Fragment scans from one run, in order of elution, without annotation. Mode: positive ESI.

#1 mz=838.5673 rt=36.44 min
mass: [184.073, 567.400, 697.500, 655.490, 146.982, 609.410, 120.966, 679.487, 204.039, 655.615, 525.355, 124.999, 806.487, 164.009, 233.016, 160.996, 341.308, 581.423]
y: [100, 33, 25, 22, 22, 12, 7, 7, 6, 6, 5, 5, 4, 4, 4, 4, 4, 4]

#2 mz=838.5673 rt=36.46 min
mass: [779.660, 820.680, 653.680, 697.699, 750.730, 795.718, 715.758, 655.649, 780.748, 777.715, 694.638, 802.726, 761.754, 679.641, 651.608, 720.664, 638.686, 821.796]
y: [100, 63, 55, 38, 36, 31, 17, 16, 15, 13, 12, 10, 10, 9, 9, 8, 8, 8]

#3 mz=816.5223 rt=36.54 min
mass: [798.707, 675.755, 782.743, 184.027, 780.743, 392.344, 757.605, 631.781, 784.673, 639.739, 657.616, 407.398, 716.630, 548.425, 755.597, 434.279, 773.665, 461.732]
y: [100, 20, 19, 18, 11, 7, 7, 7, 7, 6, 5, 5, 4, 3, 3, 3, 3, 2]

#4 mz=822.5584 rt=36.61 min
mass: [763.601, 804.670, 681.693, 639.599, 637.681, 184.061, 518.524, 431.462, 786.757, 392.418, 779.723, 699.744, 790.805, 213.136, 619.896, 764.746, 540.473]
y: [100, 39, 17, 16, 15, 15, 6, 6, 6, 5, 4, 3, 3, 2, 2, 2, 2]

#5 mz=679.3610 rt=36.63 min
mass: [661.584, 662.765, 608.855, 538.453, 619.562, 660.858, 535.431, 670.936, 553.793, 283.047, 525.724, 555.562, 372.107, 184.226, 585.584, 657.684, 506.301, 421.357]
y: [100, 97, 48, 42, 35, 35, 33, 32, 32, 28, 26, 24, 24, 23, 22, 22, 20, 20]

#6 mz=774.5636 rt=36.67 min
mass: [756.657, 633.575, 184.034, 731.647]
y: [100, 16, 15, 2]

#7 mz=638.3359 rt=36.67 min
mass: [582.246, 526.182, 581.242, 394.094, 525.179, 184.073, 393.087, 256.072, 377.834, 348.198, 260.924, 191.197]
y: [100, 30, 13, 12, 10, 8, 7, 6, 6, 5, 5, 5]

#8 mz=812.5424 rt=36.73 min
mass: [753.604, 724.575, 627.657, 794.697, 735.580, 795.688, 629.602, 184.007, 643.525, 388.271, 752.693, 585.548, 611.695, 754.443, 671.829, 500.450, 725.557, 559.544]
y: [100, 77, 66, 46, 25, 20, 19, 11, 10, 10, 8, 8, 7, 7, 6, 5, 4, 4]

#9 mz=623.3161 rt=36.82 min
mass: [623.316, 434.157, 433.154, 435.160, 377.091, 378.093, 147.117, 566.250, 296.111, 244.997]
y: [100, 20, 11, 6, 2, 1, 1, 1, 1, 1]

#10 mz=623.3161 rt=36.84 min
mass: [567.360, 511.295, 566.389, 510.304, 434.251, 433.225, 336.255, 337.217, 272.235, 335.205, 280.110, 271.238, 435.273, 273.256, 242.146, 243.151, 279.098, 241.189]
y: [100, 40, 29, 20, 18, 14, 12, 10, 9, 8, 6, 5, 5, 5, 4, 4, 4, 4]

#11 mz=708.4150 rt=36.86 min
mass: [390.399, 184.024, 690.733, 691.670, 523.593, 567.676, 689.668, 621.509, 547.363, 185.181, 676.653, 392.263, 610.732, 364.425, 615.892, 649.492, 287.229, 647.497]
y: [100, 82, 76, 47, 38, 34, 31, 31, 26, 24, 22, 20, 20, 19, 16, 15, 15, 14]

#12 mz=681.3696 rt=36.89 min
mass: [621.414, 622.500, 583.634, 509.588, 645.865, 662.935, 377.853, 555.595, 412.339, 663.625, 351.284, 341.399, 649.855, 596.484, 571.595, 397.041, 485.376, 386.171]
y: [100, 96, 78, 67, 58, 55, 52, 49, 43, 40, 27, 27, 26, 25, 23, 23, 22, 21]

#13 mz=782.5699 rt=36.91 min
mass: [183.947, 723.678, 641.666, 764.551, 599.609, 722.619, 739.622, 746.601, 390.408]
y: [100, 60, 22, 17, 13, 7, 3, 3, 3]

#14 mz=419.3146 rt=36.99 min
mass: [275.109, 127.061, 293.193, 85.092, 261.237, 279.196, 113.155, 141.087, 401.455, 149.024, 167.128, 71.102, 289.289, 265.291, 377.448, 402.386, 184.103, 363.353]
y: [100, 95, 91, 38, 32, 31, 27, 24, 22, 17, 13, 12, 12, 11, 8, 8, 4, 3]

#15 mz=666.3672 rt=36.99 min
mass: [621.309, 509.184, 565.247, 335.177, 453.123, 279.114, 433.153, 271.205, 223.051, 215.143]
y: [100, 41, 13, 10, 9, 9, 6, 6, 4, 3]

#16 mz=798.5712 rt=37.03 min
mass: [780.661, 183.984, 739.617, 657.560, 639.662, 407.361, 615.679, 738.600, 392.395, 755.659, 530.331, 613.658, 762.741, 389.398, 737.627, 612.592, 658.673, 781.634]
y: [100, 59, 36, 32, 11, 10, 8, 7, 6, 6, 5, 5, 4, 3, 3, 3, 3, 3]

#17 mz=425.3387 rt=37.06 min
mass: [407.373, 408.415, 365.320, 367.260, 416.983, 251.108, 227.180, 369.346, 163.084, 361.419, 382.286, 301.231, 285.174, 415.904, 303.201, 390.378, 341.352, 297.147]
y: [100, 80, 40, 17, 15, 15, 14, 13, 12, 11, 10, 9, 9, 9, 7, 6, 6, 6]

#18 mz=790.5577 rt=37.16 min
mass: [772.688, 605.701, 756.701, 184.009, 754.658, 649.672, 650.636, 690.531, 747.602, 731.672, 604.616, 773.699]
y: [100, 91, 34, 25, 14, 7, 6, 5, 5, 4, 4, 2]

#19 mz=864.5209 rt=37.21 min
mass: [439.341, 341.304, 184.073, 485.346, 173.081, 681.505, 266.002, 395.315, 805.493, 264.135, 99.044, 151.112, 123.117, 133.102, 95.085, 109.101, 177.127, 864.517]
y: [100, 32, 22, 18, 7, 6, 6, 6, 6, 5, 5, 4, 4, 4, 3, 3, 3, 3]

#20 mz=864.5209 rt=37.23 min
mass: [439.450, 341.348, 698.529, 846.667, 485.454, 580.530, 562.580, 805.653, 723.668, 453.471, 626.512, 395.388, 679.787, 706.714, 366.177, 579.599, 557.556, 804.795]
y: [100, 47, 34, 22, 21, 18, 13, 13, 11, 9, 9, 8, 7, 5, 5, 4, 4, 4]

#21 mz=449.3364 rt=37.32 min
mass: [431.472, 432.492, 391.367, 370.924, 290.162, 413.210, 403.462, 333.394, 421.435, 385.423, 299.334, 389.035, 427.815, 311.187, 182.085, 312.259, 313.351, 263.853]
y: [100, 28, 20, 11, 11, 9, 8, 8, 8, 8, 7, 7, 6, 6, 6, 6, 5, 5]

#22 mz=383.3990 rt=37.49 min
mass: [365.375, 247.284, 239.007, 203.232, 195.038, 277.289, 217.061, 193.245, 198.153, 253.172, 161.099, 284.085, 245.166, 153.978, 109.013, 238.002, 355.335, 366.395]
y: [100, 48, 30, 21, 20, 17, 17, 15, 14, 13, 13, 12, 12, 12, 12, 11, 11, 10]

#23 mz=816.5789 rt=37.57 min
mass: [798.719, 184.047, 782.702, 675.563, 631.789, 780.701, 425.331, 392.422, 784.707, 657.617, 757.663, 716.695, 755.628, 548.285, 799.622, 676.679, 639.744, 407.377]
y: [100, 23, 22, 22, 10, 9, 8, 7, 7, 6, 6, 5, 4, 4, 4, 4, 3, 3]

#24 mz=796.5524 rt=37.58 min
mass: [184.073, 613.478, 737.471, 796.545, 655.491]
y: [100, 14, 11, 10, 3]

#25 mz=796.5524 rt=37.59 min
mass: [737.588, 778.658, 184.004, 655.554, 613.658, 708.511, 738.678, 698.720, 779.662, 753.571, 530.369, 760.762, 678.629, 699.715]
y: [100, 41, 39, 27, 11, 9, 8, 7, 6, 5, 4, 3, 3, 2]

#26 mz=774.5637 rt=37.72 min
mass: [756.656, 633.584, 184.002, 731.619, 339.394, 615.619, 757.537]
y: [100, 46, 23, 3, 2, 2, 2]

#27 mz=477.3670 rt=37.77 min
mass: [459.439, 419.350, 460.358, 341.282, 435.190, 378.107, 409.447, 446.905, 417.304, 361.260, 445.491, 349.201, 469.883, 421.314, 413.053, 373.043, 389.276, 403.418]
y: [100, 41, 35, 26, 24, 14, 13, 12, 11, 10, 9, 9, 8, 8, 8, 7, 7, 6]

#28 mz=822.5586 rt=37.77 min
mass: [184.073, 639.494, 146.982, 681.505, 125.000, 104.107, 599.501, 763.489]
y: [100, 79, 26, 10, 5, 2, 2, 2]

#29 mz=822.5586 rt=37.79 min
mass: [763.656, 804.691, 639.674, 681.654, 637.693, 779.678, 762.719, 699.797, 184.123, 663.736, 786.771, 790.763]
y: [100, 18, 17, 15, 8, 5, 5, 3, 3, 2, 2, 2]

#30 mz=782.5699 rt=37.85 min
mass: [183.981, 723.581, 641.594, 764.552, 599.582, 722.867]
y: [100, 42, 22, 14, 10, 6]

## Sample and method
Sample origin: Papio anubis
Instrument: LTQ Orbitrap Velos (Thermo Scientific)
Study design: Study of how moderate maternal nutrient restriction causing intrauterine growth restriction affects fetal baboon cardiac tissue. Lipidomics of fetal heart tissue was done, with fetuses from control-fed or 70% diet-restricted mothers.
Material: fetal cardiac tissue
Project: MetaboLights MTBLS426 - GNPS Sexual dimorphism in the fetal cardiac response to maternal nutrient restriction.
